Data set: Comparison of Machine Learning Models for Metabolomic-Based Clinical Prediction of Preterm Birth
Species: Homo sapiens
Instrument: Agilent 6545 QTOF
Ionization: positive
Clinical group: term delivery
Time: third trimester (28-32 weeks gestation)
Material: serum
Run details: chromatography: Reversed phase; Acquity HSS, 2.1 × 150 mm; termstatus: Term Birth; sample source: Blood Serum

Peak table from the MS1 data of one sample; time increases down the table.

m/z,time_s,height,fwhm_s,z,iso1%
511.287,554,8.6e2,6,-,-
410.256,555,2.1e3,12,-,-
407.778,555,7.8e2,12,-,-
337.197,555,5.5e2,8,-,-
397.254,555,7.0e2,4,-,-
439.229,556,1.6e3,4,1,19
593.367,556,6.4e2,14,-,-
317.172,556,5.8e2,8,-,-
244.227,556,9.4e2,4,-,-
265.155,556,6.2e2,5,-,-
272.258,556,6.1e2,4,-,-
265.178,556,5.2e2,11,-,-
153.591,557,5.5e2,4,-,-
753.495,557,1.6e3,10,-,-
388.744,557,8.4e2,11,2,34
305.208,557,2.9e3,4,1,17
279.099,557,2.3e3,3,1,19
191.179,557,6.3e2,4,-,-
571.355,558,8.9e2,14,2,58
219.175,558,5.8e2,4,-,-
325.198,558,8.7e2,4,-,-
546.864,558,6.4e2,14,-,-
111.117,558,5.1e2,4,-,-
388.243,559,1.9e3,11,-,-
431.297,560,2.8e3,7,1,20
549.341,560,1.3e3,13,1,28
279.156,560,6.1e2,6,-,-
267.192,561,6.4e2,4,-,-
516.305,561,1.7e3,5,1,19
549.843,561,6.8e2,10,2,54
261.182,561,6.0e2,7,-,-
365.172,561,1.0e3,4,-,-
383.166,561,6.8e2,7,-,-
266.639,562,1.3e3,6,-,-
366.229,562,6.4e2,10,-,-
704.513,562,5.7e2,12,-,-
269.136,562,6.6e2,5,-,-
335.161,562,3.7e3,3,1,20
415.210,562,5.1e2,13,-,-
231.159,563,8.2e2,3,-,-
527.329,563,1.6e3,12,2,57
709.469,564,2.9e3,11,1,31
170.097,564,7.2e2,4,-,-
353.229,564,8.3e2,5,-,-
265.214,564,6.6e2,5,-,-
197.594,564,6.4e2,4,-,-
524.851,565,8.4e2,11,2,54
511.286,565,8.2e2,6,-,-
343.187,565,5.6e2,4,-,-
291.156,565,1.6e3,4,-,-
347.218,565,5.2e2,6,-,-
439.229,566,2.1e3,3,1,22
227.101,566,1.1e3,4,-,-
258.080,566,1.0e3,5,-,-
418.164,566,8.4e2,4,-,-
439.265,566,7.8e2,3,-,-
419.147,566,7.1e2,4,-,-
635.335,566,6.8e2,3,-,-
203.107,566,5.5e2,4,-,-
393.122,566,5.2e2,4,-,-
298.177,566,3.8e3,3,1,16
551.383,566,3.4e3,3,1,27
259.169,566,3.3e3,4,1,18
401.174,566,3.2e3,4,1,19
220.133,566,2.6e3,3,1,13
573.365,566,1.9e3,3,1,37
178.088,566,1.3e3,5,2,27
453.276,566,1.2e3,3,2,60
234.185,566,1.2e3,4,-,-
360.147,566,1.2e3,4,-,-
228.101,566,9.9e2,5,2,47
434.150,566,9.5e2,3,-,-
57.069,566,8.2e2,5,-,-
248.201,566,6.1e2,3,-,-
175.112,566,5.8e2,3,-,-
229.100,566,5.6e2,4,-,-
217.159,566,2.0e3,4,1,20
231.174,566,1.0e3,4,-,-
315.682,566,9.7e2,2,2,44
157.575,566,9.1e2,5,-,-
417.146,566,5.3e2,4,-,-
665.443,567,3.8e3,10,-,-
329.208,567,2.6e3,4,1,18
421.117,567,1.0e3,4,-,-
299.107,567,5.1e2,5,-,-
485.145,567,2.0e3,3,1,18
367.208,567,1.2e3,3,-,-
502.838,567,1.1e3,11,-,-
303.156,567,5.2e2,5,-,-
332.330,567,5.8e2,5,-,-
305.208,568,2.1e3,15,1,22
505.315,568,1.9e3,14,1,24
660.487,568,8.2e2,9,1,36
478.292,568,7.3e2,3,-,-
666.446,568,1.1e3,11,-,-
325.176,568,9.3e2,5,-,-
323.218,568,5.6e2,9,-,-
295.187,569,1.4e3,6,-,-
337.104,569,2.1e3,3,1,18
327.192,569,5.5e2,8,-,-
227.200,569,5.8e2,5,-,-
505.817,570,1.2e3,13,-,-
387.270,570,8.0e2,5,-,-
483.303,570,2.5e3,12,2,47
503.340,570,5.4e2,13,-,-
332.138,570,2.5e3,4,1,21
319.225,570,1.5e3,7,1,22
201.138,570,5.3e2,2,-,-
317.172,571,9.0e2,5,-,-
215.582,571,7.1e2,4,-,-
310.157,571,8.1e2,4,-,-
713.240,571,6.9e2,3,1,41
350.128,571,5.7e2,4,-,-
480.825,571,1.3e3,11,-,-
715.237,571,9.6e2,3,1,36
372.109,571,7.2e2,4,-,-
279.156,572,8.9e2,5,-,-
280.149,572,1.3e3,5,-,-
423.198,572,5.3e2,12,-,-
481.326,573,7.4e2,10,-,-
504.305,573,6.2e2,8,-,-
209.154,573,1.1e3,4,-,-
357.278,574,9.5e2,3,-,-
616.461,574,8.3e2,10,-,-
482.323,574,1.5e3,5,-,-
200.201,574,6.3e2,6,-,-
566.320,575,1.3e3,5,-,-
383.166,575,5.7e2,6,-,-
544.338,575,3.6e3,4,1,29
291.647,575,9.4e2,5,2,36
461.290,576,3.2e3,11,2,50
377.192,576,5.7e2,5,-,-
458.812,576,1.4e3,12,2,54
622.390,576,7.6e2,13,-,-
347.161,577,8.7e2,4,-,-
481.276,577,1.1e3,3,1,35
677.442,577,6.9e2,7,-,-
313.096,578,1.2e3,4,-,-
547.284,578,1.2e3,3,-,-
439.236,578,8.8e2,3,-,-
284.331,578,8.0e2,11,-,-
252.127,578,6.0e2,4,-,-
250.180,578,1.1e3,13,-,-
600.375,578,1.1e3,9,-,-
485.309,578,9.4e2,6,-,-
311.126,578,9.1e2,4,-,-
359.218,578,3.2e3,3,1,19
258.623,578,1.0e3,4,2,44
363.177,578,1.0e3,4,-,-
367.208,578,6.8e2,3,-,-
367.172,578,5.2e2,5,-,-
179.106,579,2.3e3,4,-,-
500.274,579,1.8e3,4,1,22
335.218,579,1.3e3,4,-,-
123.044,579,8.0e2,4,-,-
285.102,579,6.4e2,4,-,-
597.897,579,5.7e2,13,-,-
448.289,579,5.1e2,3,-,-
291.231,579,3.5e3,3,1,16
235.169,579,7.7e2,4,-,-
600.877,579,6.5e2,11,-,-
425.213,579,6.5e2,6,-,-
70.991,580,9.3e2,168,-,-
436.799,580,1.4e3,13,2,46
605.386,580,1.3e3,6,1,37
524.273,580,1.1e3,3,-,-
855.562,580,6.7e2,11,-,-
502.292,580,3.7e3,3,1,26
439.276,580,3.6e3,10,2,39
347.218,580,1.5e3,4,1,25
572.435,580,9.2e2,9,-,-
271.137,580,6.7e2,7,-,-
270.623,580,6.4e2,4,-,-
503.321,580,5.6e2,6,-,-
578.864,581,8.3e2,13,-,-
293.150,581,1.0e3,3,-,-
575.885,581,7.1e2,12,-,-
140.068,582,1.8e3,8,-,-
303.646,582,6.2e2,3,-,-
255.193,582,3.9e3,5,1,14
325.670,582,5.1e2,6,-,-
610.308,583,3.0e3,4,-,-
590.320,583,2.3e3,4,1,33
200.201,583,1.8e3,4,-,-
578.363,583,1.2e3,15,-,-
568.337,583,2.9e3,5,1,29
627.298,583,1.5e3,5,-,-
604.291,583,1.3e3,6,1,38
558.293,583,1.2e3,4,1,50
289.631,583,1.0e3,6,2,36
548.298,583,9.8e2,4,1,54
600.279,583,7.4e2,5,-,-
546.795,583,7.3e2,4,2,94
798.978,583,6.4e2,3,2,101
288.633,583,2.6e3,5,2,34
801.986,583,1.6e3,3,2,87
619.256,583,7.1e2,7,-,-
576.386,583,5.3e2,13,-,-
287.131,584,1.5e3,6,1,30
287.633,584,1.5e3,6,2,30
